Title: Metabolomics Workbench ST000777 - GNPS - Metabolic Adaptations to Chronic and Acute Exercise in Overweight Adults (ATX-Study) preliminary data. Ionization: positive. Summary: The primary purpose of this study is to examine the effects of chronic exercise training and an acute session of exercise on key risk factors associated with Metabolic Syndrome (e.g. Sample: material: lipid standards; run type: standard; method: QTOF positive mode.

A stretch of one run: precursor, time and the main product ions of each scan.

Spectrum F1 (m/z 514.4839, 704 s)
514.4886 540
413.2681 999
102.1272 64
88.1134 930

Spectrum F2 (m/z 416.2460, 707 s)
399.2292 114
371.2292 60
311.8925 37
88.1131 999

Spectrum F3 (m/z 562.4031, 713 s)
562.3991 999
527.8955 61
518.1909 81
504.1853 80
502.1321 20
461.1763 86
454.3075 38
413.2669 72
102.1261 9
88.1099 158

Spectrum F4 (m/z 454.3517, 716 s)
413.2667 999
333.0220 41
263.0161 95
237.0076 94
88.1134 89

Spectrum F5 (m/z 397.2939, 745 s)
336.9699 999
336.9059 154
276.9448 743
258.9369 180
256.9645 134
227.0250 84
216.9486 82
88.1153 92
59.0626 43

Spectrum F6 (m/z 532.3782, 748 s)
532.3860 999
515.4117 769
515.3512 173
515.2214 31
471.9602 19
403.2452 54
403.2262 41
342.9462 25
329.2175 309
277.2142 22
165.0945 17
161.0302 17
143.0269 16
143.0170 102
115.0252 19

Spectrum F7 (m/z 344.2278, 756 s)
344.2310 124
327.1995 159
327.0772 999
327.0079 857
251.0483 29
251.0010 345
233.0396 23
215.0278 98
174.9913 332
153.0730 26
98.9847 391
88.1110 33

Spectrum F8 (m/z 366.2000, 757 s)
366.1954 170
349.2919 38
331.9461 25
324.1988 37
296.9168 59
286.9053 35
283.1651 92
279.0924 999
263.0212 55
254.9072 65
244.8852 32
228.9182 31
204.0540 29
203.0616 44
201.0570 29
201.0454 92
98.9746 20
88.1128 346
80.9477 37

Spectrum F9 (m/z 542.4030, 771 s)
542.3988 999
525.3387 35
507.3336 279
253.0351 25
235.0246 24
225.0045 87
222.9878 46
88.1131 145

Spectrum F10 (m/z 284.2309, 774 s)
284.2330 298
267.1436 841
242.1488 63
239.1484 999
225.1256 30
199.9668 57
199.1832 28
183.1127 61
177.1116 81
163.9679 97
133.0854 221
114.9641 49
102.9696 31
89.0612 162
88.1126 332
73.0309 86

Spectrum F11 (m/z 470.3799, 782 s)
385.1772 682
102.1289 66
88.1125 999

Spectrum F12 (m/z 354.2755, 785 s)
319.2261 110
294.0029 397
271.9704 127
251.9754 147
207.1010 222
186.9961 506
117.0169 67
107.9695 64
104.9940 63
103.0772 31
102.1296 125
88.1128 999

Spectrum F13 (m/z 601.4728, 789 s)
601.4702 999
541.1455 36
416.2585 91
415.2502 55
413.2671 31
89.0601 11

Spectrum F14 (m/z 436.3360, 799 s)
436.3400 999
391.2778 260
375.9947 73
348.0356 105
315.9219 33
271.9753 247
263.0532 243
213.9320 110
149.0224 229
88.1102 53

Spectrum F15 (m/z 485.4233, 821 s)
485.4258 983
441.1688 234
425.1367 690
365.1417 852
320.9658 999
260.9733 540
102.1234 338
88.1114 837
59.0652 643

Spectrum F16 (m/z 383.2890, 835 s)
339.0058 597
323.0227 111
322.9944 999
322.9517 111
322.9314 111
322.9136 222
278.9506 155
257.0043 99
256.9580 297
198.9594 44
88.1174 87

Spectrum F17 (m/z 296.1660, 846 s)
296.1703 999
279.1501 235
251.1470 28
209.1640 76
205.0848 101
184.0198 95
166.0100 68
149.0226 236
135.0036 31
134.9965 61

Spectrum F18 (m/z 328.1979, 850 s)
328.1975 999
311.1674 568
283.1752 530
252.0041 182
223.9422 64
216.0315 21
175.9914 57
175.0029 57
174.9883 114
152.0594 35
133.0845 157
98.9836 477
89.0603 34
88.1108 121
80.9760 26
73.0299 55

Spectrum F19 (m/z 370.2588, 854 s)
370.2565 814
309.9313 205
265.9951 999
249.9785 46
223.0930 87
181.0151 157
88.1116 260

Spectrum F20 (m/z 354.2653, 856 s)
337.2320 71
337.2048 284
293.9895 99
271.9752 128
268.9994 127
251.9693 123
180.9781 156
107.9662 241
88.1127 999
84.0842 71

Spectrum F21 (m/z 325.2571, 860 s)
265.0005 89
264.9856 578
242.1832 191
238.1528 84
223.1056 163
104.9909 56
88.1129 999

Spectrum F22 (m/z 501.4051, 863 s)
501.4005 999
413.2664 154
111.0934 40
102.1313 38
88.1110 71

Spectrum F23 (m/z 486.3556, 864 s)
357.1496 999
321.9098 146
105.0286 167
102.1303 123
88.1182 458
88.1108 153
87.0497 114

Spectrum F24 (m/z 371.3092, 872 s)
371.3132 835
355.0864 327
311.0379 306
310.9234 611
266.9955 212
241.1767 538
129.0562 295
129.0494 98
107.9655 90
88.1135 163
59.0620 999

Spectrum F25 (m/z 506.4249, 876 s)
488.8382 193
471.2340 331
423.2950 179
423.2427 179
386.1089 171
385.9620 171
339.1558 40
127.0885 25
116.1438 999
102.1320 110
88.1141 655

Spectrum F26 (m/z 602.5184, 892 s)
602.5179 999
537.2527 23
525.2115 90
417.2628 140
416.2530 80
212.1160 243
88.1136 543

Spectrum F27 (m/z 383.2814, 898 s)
383.2858 246
339.0078 858
322.9884 999
322.9511 129
271.1566 414
256.9654 115
88.1128 168

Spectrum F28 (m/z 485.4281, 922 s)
102.1272 999
88.1145 232
59.0622 886

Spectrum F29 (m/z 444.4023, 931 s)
444.4058 57
427.3784 171
427.3053 999
399.2215 44
315.1805 643
277.2174 64
233.1882 24
209.1177 64
185.1158 65
177.1111 36
165.0896 71
133.0861 68
121.0646 58
89.0612 41
57.0728 24

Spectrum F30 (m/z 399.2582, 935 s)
399.2559 296
381.3176 35
380.9167 29
362.9077 51
356.9825 23
354.9760 45
340.9268 22
339.1986 39
339.0671 33
339.0085 50
338.9673 999
338.9205 22
338.8841 28
310.9557 21
299.1620 23
295.0466 26
279.0586 45
278.9617 55
256.9653 424
234.9101 44
228.9855 45
220.9184 27
199.0758 30
180.9748 58
98.9743 42
88.1133 41
